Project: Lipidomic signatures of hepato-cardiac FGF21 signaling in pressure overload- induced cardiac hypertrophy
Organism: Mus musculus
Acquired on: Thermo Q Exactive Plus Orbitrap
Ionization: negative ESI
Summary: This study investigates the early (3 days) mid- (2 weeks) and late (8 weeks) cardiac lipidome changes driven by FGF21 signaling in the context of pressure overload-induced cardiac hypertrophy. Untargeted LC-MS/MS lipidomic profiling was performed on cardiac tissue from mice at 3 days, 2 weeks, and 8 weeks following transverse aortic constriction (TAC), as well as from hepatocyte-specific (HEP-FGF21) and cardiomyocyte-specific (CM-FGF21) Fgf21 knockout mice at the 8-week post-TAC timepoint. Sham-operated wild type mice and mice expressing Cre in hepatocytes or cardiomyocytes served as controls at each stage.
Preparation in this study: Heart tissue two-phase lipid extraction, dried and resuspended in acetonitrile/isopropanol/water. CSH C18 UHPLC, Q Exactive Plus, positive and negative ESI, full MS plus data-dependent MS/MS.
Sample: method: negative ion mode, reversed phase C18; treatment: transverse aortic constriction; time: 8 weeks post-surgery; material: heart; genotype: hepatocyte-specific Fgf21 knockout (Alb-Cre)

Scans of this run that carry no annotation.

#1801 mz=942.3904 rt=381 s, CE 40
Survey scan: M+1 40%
910.402[100]; 749.894[8]; 650.789[8]; 582.159[19]; 558.602[7]; 433.281[9]; 311.273[7]; 285.910[7]; 263.887[7]; 255.234[13]; 244.863[35]; 242.859[8]; 164.895[34]; 162.892[12]; 148.899[9]; 138.068[7]; 115.919[15]; 78.958[62]

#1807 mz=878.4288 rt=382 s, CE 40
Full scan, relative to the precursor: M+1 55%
818.566[26]; 816.125[12]; 590.202[22]; 518.198[65]; 331.265[16]; 279.971[10]; 200.982[8]; 196.894[43]; 180.900[16]; 179.892[34]; 116.927[29]; 115.920[15]; 78.957[100]

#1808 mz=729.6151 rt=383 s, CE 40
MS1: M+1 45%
615.595[77]; 500.913[100]; 386.357[77]; 317.206[73]; 306.142[88]; 287.912[69]; 266.289[70]; 63.963[71]

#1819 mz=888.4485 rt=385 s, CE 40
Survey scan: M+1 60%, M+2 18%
888.438[27]; 870.435[9]; 828.400[9]; 544.218[22]; 529.699[5]; 492.941[4]; 474.206[4]; 388.245[4]; 284.268[4]; 281.248[20]; 196.894[39]; 180.899[7]; 179.891[25]; 178.883[7]; 152.995[14]; 141.959[13]; 115.919[21]; 114.948[7]; 99.924[36]; 78.957[100]; 67.996[4]

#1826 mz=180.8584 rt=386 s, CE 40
180.858[100]; 164.895[2]; 163.887[5]; 161.002[2]; 156.896[1]; 140.994[2]; 136.982[1]; 132.990[2]; 107.020[1]; 79.956[2]; 68.994[3]

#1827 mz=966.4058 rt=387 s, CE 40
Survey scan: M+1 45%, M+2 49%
934.420[100]; 813.456[7]; 652.170[6]; 606.175[20]; 484.040[6]; 459.384[6]; 427.140[7]; 374.308[6]; 242.860[42]; 241.860[9]; 218.920[5]; 171.893[7]; 162.893[21]; 161.893[7]; 158.975[32]; 115.919[100]; 78.958[48]

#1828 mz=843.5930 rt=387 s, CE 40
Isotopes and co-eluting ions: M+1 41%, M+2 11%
664.833[4]; 380.419[4]; 361.045[4]; 360.083[4]; 329.377[3]; 264.158[3]; 241.141[3]; 208.256[4]; 158.975[23]; 139.128[3]; 123.103[4]; 115.919[100]; 61.987[27]

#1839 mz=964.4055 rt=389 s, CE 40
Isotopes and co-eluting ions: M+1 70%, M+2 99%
932.417[100]; 802.287[5]; 753.787[5]; 650.152[5]; 604.175[15]; 451.841[4]; 425.142[5]; 422.923[5]; 284.176[4]; 281.248[7]; 265.893[9]; 240.859[43]; 239.861[19]; 180.985[3]; 169.892[4]; 160.891[31]; 159.893[12]; 152.995[5]; 149.004[4]; 144.897[6]; 122.000[7]; 115.919[6]; 78.958[51]

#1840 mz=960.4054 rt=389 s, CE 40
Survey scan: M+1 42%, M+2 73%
928.414[100]; 600.174[33]; 467.124[11]; 281.247[14]; 261.892[12]; 236.861[76]; 212.921[14]; 199.937[8]; 197.041[8]; 156.894[60]; 140.898[8]; 78.957[69]

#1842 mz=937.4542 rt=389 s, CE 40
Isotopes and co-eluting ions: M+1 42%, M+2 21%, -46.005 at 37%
905.401[16]; 845.436[14]; 762.915[9]; 754.703[10]; 581.220[36]; 553.220[14]; 537.225[20]; 482.524[10]; 478.294[13]; 368.069[9]; 356.125[7]; 351.143[8]; 281.246[17]; 239.860[11]; 196.038[18]; 78.958[100]

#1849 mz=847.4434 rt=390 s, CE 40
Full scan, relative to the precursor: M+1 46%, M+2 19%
847.444[100]; 749.519[6]; 685.343[6]; 583.087[6]; 281.249[12]; 255.234[29]; 236.926[5]; 196.895[34]; 180.899[13]; 179.891[34]; 172.954[6]; 168.214[5]; 152.994[9]; 116.927[17]; 115.919[29]; 99.924[19]; 78.958[89]; 66.984[5]

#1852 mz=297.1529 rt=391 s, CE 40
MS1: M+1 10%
297.153[100]; 276.990[2]; 256.983[2]; 255.262[1]; 228.990[3]; 216.991[2]; 197.028[3]; 184.018[2]; 183.011[51]; 173.000[1]; 163.142[1]; 140.994[1]; 62.962[3]
